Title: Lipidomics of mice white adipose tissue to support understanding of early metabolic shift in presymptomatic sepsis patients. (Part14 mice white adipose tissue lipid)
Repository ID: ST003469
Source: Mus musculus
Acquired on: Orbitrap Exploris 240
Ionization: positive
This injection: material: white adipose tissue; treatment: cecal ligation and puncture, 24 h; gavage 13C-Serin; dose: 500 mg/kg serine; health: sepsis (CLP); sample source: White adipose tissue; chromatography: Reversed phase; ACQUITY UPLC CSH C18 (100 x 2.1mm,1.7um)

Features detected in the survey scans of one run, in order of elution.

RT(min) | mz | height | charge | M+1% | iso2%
6.39 | 857.129 | 3.3e5 | - | - | -
6.39 | 858.130 | 3.1e5 | - | - | -
6.39 | 859.128 | 2.9e5 | 1 | 59 | -
6.39 | 629.194 | 2.8e5 | - | - | -
6.40 | 864.228 | 1.4e6 | 1 | 83 | 72
6.40 | 726.531 | 1.3e6 | - | - | -
6.40 | 804.551 | 1.2e6 | 1 | 48 | -
6.40 | 740.548 | 7.0e5 | 1 | 50 | 16
6.40 | 681.472 | 5.0e5 | 1 | 41 | -
6.40 | 803.160 | 3.6e5 | 1 | 45 | -
6.40 | 628.192 | 3.5e5 | - | - | -
6.40 | 866.523 | 3.3e5 | 1 | 47 | -
6.40 | 739.526 | 2.8e5 | - | - | -
6.41 | 450.431 | 7.3e5 | 1 | 32 | -
6.41 | 941.230 | 6.0e5 | 1 | 93 | -
6.41 | 954.242 | 3.2e5 | 1 | 85 | 65
6.42 | 988.215 | 4.6e5 | - | - | -
6.42 | 987.215 | 4.5e5 | - | - | -
6.42 | 768.552 | 3.9e5 | 1 | 74 | -
6.42 | 730.209 | 3.5e5 | 1 | 71 | 49
6.43 | 727.533 | 6.2e5 | - | - | -
6.44 | 940.229 | 7.2e5 | - | - | -
6.44 | 943.226 | 3.3e5 | - | - | -
6.44 | 1014.248 | 2.8e5 | 1 | 72 | 64
6.45 | 989.215 | 3.0e5 | - | - | -
6.47 | 714.507 | 7.8e5 | 1 | 45 | 21
6.47 | 560.903 | 2.9e5 | - | - | -
6.50 | 654.247 | 9.8e5 | 1 | 56 | 37
6.50 | 522.151 | 6.0e5 | 1 | 51 | 40
6.51 | 760.201 | 1.7e6 | - | - | -
6.51 | 519.139 | 7.1e5 | 1 | 50 | 38
6.51 | 788.232 | 3.1e5 | 1 | 74 | 63
6.52 | 761.201 | 1.4e6 | 1 | 72 | 33
6.52 | 892.256 | 7.4e5 | 1 | 78 | 71
6.52 | 647.145 | 2.9e5 | - | - | -
6.53 | 629.217 | 1.7e6 | 1 | 37 | -
6.54 | 671.242 | 3.8e5 | - | - | -
6.54 | 802.163 | 3.2e5 | - | - | -
6.56 | 593.158 | 5.2e5 | 1 | 58 | -
6.57 | 716.229 | 1.5e6 | 1 | 65 | 49
